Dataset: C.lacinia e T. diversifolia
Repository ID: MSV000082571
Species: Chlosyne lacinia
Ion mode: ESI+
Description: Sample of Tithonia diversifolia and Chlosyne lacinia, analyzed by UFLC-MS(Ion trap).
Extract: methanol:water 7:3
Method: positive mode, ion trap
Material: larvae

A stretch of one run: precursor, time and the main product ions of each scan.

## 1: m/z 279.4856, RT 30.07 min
Peak m/z,RA
149.0979,266
189.2104,17
201.0909,171
205.1283,112
214.8352,18
219.1309,999
223.2107,28
261.1796,19
263.2105,36

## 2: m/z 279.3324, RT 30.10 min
Peak m/z,RA
119.1482,13
149.1381,183
173.0228,18
189.1795,20
201.1404,131
204.8376,53
205.1427,157
215.1481,11
219.1421,999
233.1172,16
237.8979,29
243.1166,17

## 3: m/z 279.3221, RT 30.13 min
Peak m/z,RA
149.1175,408
191.1790,22
200.0543,22
201.1155,144
205.1402,104
219.1065,999
232.9367,24
243.2735,47
250.2732,29

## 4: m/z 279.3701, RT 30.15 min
Peak m/z,RA
149.1180,283
167.2108,54
190.8391,33
191.2422,50
194.0280,41
201.1048,119
205.0266,75
205.1724,20
219.1255,999
223.1478,19
258.9632,43
260.1486,30
260.8666,12

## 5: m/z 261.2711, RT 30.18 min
Peak m/z,RA
157.1770,391
165.1400,304
173.1717,259
175.9545,11
189.1770,19
197.1045,118
199.2050,238
201.1740,445
215.2134,545
219.1483,137
226.1467,13
233.1172,42
243.1257,999
244.1482,69

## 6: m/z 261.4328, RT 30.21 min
Peak m/z,RA
151.1770,16
153.1171,119
156.1793,135
170.9907,14
173.1783,34
185.1151,19
189.2016,104
191.1789,75
193.0172,52
197.1341,28
199.2107,22
201.1513,203
203.0532,38
205.1483,58
215.1384,999
225.2226,95
233.1777,43
243.1910,940

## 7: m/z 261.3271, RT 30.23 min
Peak m/z,RA
133.0542,58
145.1796,113
187.1944,134
199.1483,97
201.1052,149
203.0895,29
215.1673,348
219.0864,37
225.1792,54
243.1755,999

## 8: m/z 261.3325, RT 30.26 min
Peak m/z,RA
151.1796,180
159.0203,13
165.1460,21
171.0223,54
173.1465,18
173.8962,21
201.2289,195
203.2102,74
215.1485,539
225.0548,85
233.2107,145
243.2266,999

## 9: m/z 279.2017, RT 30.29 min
Peak m/z,RA
149.1228,187
158.8985,12
167.0230,21
181.1795,13
187.0855,11
191.0734,23
201.0863,128
205.1400,115
219.1054,999
222.1480,19
223.2445,21
225.1481,20
233.0663,32
243.1797,13
251.1484,14
261.1891,25

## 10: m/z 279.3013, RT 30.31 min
Peak m/z,RA
149.1168,177
191.0858,19
201.1754,268
205.0998,100
215.0854,17
219.1186,999
221.1798,57
223.1786,11
233.0177,33
243.2104,11

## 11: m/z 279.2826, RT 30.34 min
Peak m/z,RA
149.1303,394
187.2106,42
201.1289,180
205.1113,320
215.1360,39
219.1254,999
223.1480,22
233.1420,36
242.8670,30
243.1841,63
247.3046,40
261.0825,57

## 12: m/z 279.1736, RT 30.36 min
Peak m/z,RA
149.1321,395
201.0931,264
204.1775,30
205.1638,203
207.0546,40
219.1609,999
223.0540,28
237.8671,42
260.1790,30
261.1795,121

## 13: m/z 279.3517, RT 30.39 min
Peak m/z,RA
149.1421,304
194.0630,27
201.1173,186
202.2596,72
205.1518,69
219.1058,999
237.1483,25
262.1794,39

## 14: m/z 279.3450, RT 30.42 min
Peak m/z,RA
137.1784,11
149.1299,262
187.0233,52
191.2106,31
194.0755,42
201.1165,177
205.1658,138
219.1156,999
233.2806,36
242.8356,38

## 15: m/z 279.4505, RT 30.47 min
Peak m/z,RA
149.1540,185
177.1480,28
194.0306,50
201.0582,154
205.0540,203
219.1323,999
220.1170,27
261.1171,37

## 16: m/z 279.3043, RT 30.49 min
Peak m/z,RA
121.0852,15
137.1481,26
149.1216,302
159.1793,37
193.9918,20
200.8358,43
201.1271,218
205.1553,216
215.0853,26
219.1135,999
233.1482,18
243.2919,12
261.1855,86

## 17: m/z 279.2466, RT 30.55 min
Peak m/z,RA
81.1169,30
149.1358,222
179.0233,12
187.2420,36
194.0220,15
201.1183,271
205.0597,242
219.0979,999
232.9608,14
243.0577,16
248.2733,18
261.1602,33
262.0234,41

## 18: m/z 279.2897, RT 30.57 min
Peak m/z,RA
149.0688,355
171.1171,39
173.1012,23
181.1796,12
191.0948,19
201.1489,181
202.0543,12
204.8543,26
205.1810,154
210.9609,10
219.1029,999
221.0254,23
222.2109,15
224.2110,18
233.1794,16
236.1170,28
260.8668,15

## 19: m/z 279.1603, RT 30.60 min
Peak m/z,RA
133.1791,19
149.0839,179
167.0231,25
201.1440,91
205.0958,141
218.2108,25
219.0916,999
234.0852,10
260.3045,46

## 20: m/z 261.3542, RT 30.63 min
Peak m/z,RA
109.0855,85
159.1472,44
163.1771,69
173.1573,128
197.2108,55
199.1874,70
201.2224,338
215.1586,269
219.0549,31
225.2103,90
228.0858,63
242.8667,88
243.1505,999

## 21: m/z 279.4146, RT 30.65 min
Peak m/z,RA
149.0837,156
201.1610,260
204.8392,16
215.1479,41
219.0938,999
221.0857,41
233.0283,20
233.2240,12

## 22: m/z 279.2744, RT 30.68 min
Peak m/z,RA
137.1793,21
149.1224,231
201.1386,270
205.0970,116
219.1070,999
221.0854,11
223.0232,16
237.7736,20
250.9306,25

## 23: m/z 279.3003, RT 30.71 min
Peak m/z,RA
149.0909,178
163.1165,15
201.1773,135
205.2029,90
219.1057,999
223.1795,16
225.1168,25
256.0226,19
261.1166,14

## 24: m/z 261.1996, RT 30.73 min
Peak m/z,RA
153.1159,33
171.1467,19
173.1841,182
197.2070,196
199.2110,283
201.2168,128
203.1253,278
215.1773,769
219.2732,106
225.1866,99
233.1155,13
242.1993,176
243.1462,999

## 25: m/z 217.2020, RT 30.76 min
Peak m/z,RA
134.1170,733
174.9533,461
175.1336,144
176.1483,999
193.8341,155

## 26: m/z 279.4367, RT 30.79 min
Peak m/z,RA
149.1007,362
150.1337,55
167.1684,41
187.1484,16
194.0774,59
201.1655,189
204.8192,32
205.2097,84
217.1784,10
219.1495,999
233.2411,12
269.1172,37

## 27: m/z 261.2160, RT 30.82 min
Peak m/z,RA
102.0855,76
119.1153,39
142.1167,46
161.0852,28
173.1478,48
176.0222,52
189.2107,69
199.0856,79
201.1943,148
203.0170,30
215.1749,999
219.0540,36
220.0230,85
224.7411,42
233.2133,211
241.1249,102
243.1610,863

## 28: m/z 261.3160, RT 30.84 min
Peak m/z,RA
108.0833,11
137.1138,14
155.0232,141
173.2064,169
175.9297,116
185.1797,70
187.2108,114
201.2222,87
203.2408,29
215.2258,945
219.9891,14
225.1169,64
233.0537,50
243.1623,999

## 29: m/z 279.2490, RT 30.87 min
Peak m/z,RA
135.1171,19
149.1028,259
167.1168,15
194.0493,14
201.0983,214
205.2382,22
210.9610,11
219.1104,999
223.2102,15
237.9920,33

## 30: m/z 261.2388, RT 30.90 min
Peak m/z,RA
164.9920,172
197.1608,102
199.2416,119
201.1277,94
215.1500,560
220.0784,52
225.0863,240
233.1801,30
242.1168,101
243.1912,999

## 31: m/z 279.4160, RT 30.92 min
Peak m/z,RA
149.1140,418
167.1160,16
173.1698,108
201.0858,144
204.0564,46
205.0289,60
205.2462,105
219.1404,999
233.0591,11
236.1790,11
255.8682,41
271.0544,40

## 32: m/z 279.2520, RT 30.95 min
Peak m/z,RA
145.1164,25
149.1182,402
189.1483,37
201.1099,195
205.1188,166
207.1797,24
211.0232,14
219.1233,999
223.1168,28
235.0546,39
237.1474,11
242.8047,19
243.2422,26
245.1797,27
261.3157,55

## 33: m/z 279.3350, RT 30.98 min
Peak m/z,RA
149.0762,115
187.2106,69
201.1147,130
204.8400,134
205.1272,99
219.1192,999
233.1795,19
243.2234,66

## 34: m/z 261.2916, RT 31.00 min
Peak m/z,RA
133.0855,57
153.1795,90
157.1484,93
165.1483,57
169.0231,60
173.1795,88
183.1795,108
189.1480,24
199.2413,57
201.1620,518
215.1278,561
217.1796,155
218.1480,60
225.1397,115
243.1659,999

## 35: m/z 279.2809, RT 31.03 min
Peak m/z,RA
149.1500,365
173.1484,31
193.9052,21
194.0970,17
201.1487,138
205.0430,88
205.1917,15
219.1697,999
224.9921,21
251.1480,38

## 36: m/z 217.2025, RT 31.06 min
Peak m/z,RA
145.2711,443
197.0852,613
199.2106,999

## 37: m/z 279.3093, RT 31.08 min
Peak m/z,RA
149.1246,196
155.0855,17
183.1483,14
201.0491,166
205.0661,174
219.0994,999
223.1487,12
242.8354,21
260.1477,14
262.2114,10

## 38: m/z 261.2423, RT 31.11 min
Peak m/z,RA
154.1478,153
169.2105,111
173.1311,227
176.1484,165
183.2112,125
187.1213,229
189.1456,27
194.0857,79
197.2417,125
199.2102,114
201.1462,405
203.2114,64
215.0976,999
243.2179,833

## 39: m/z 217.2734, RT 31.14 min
Peak m/z,RA
158.1483,999
158.8644,190
174.1453,186
175.0219,177

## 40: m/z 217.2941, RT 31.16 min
Peak m/z,RA
81.1827,999
176.0228,154
198.1790,126
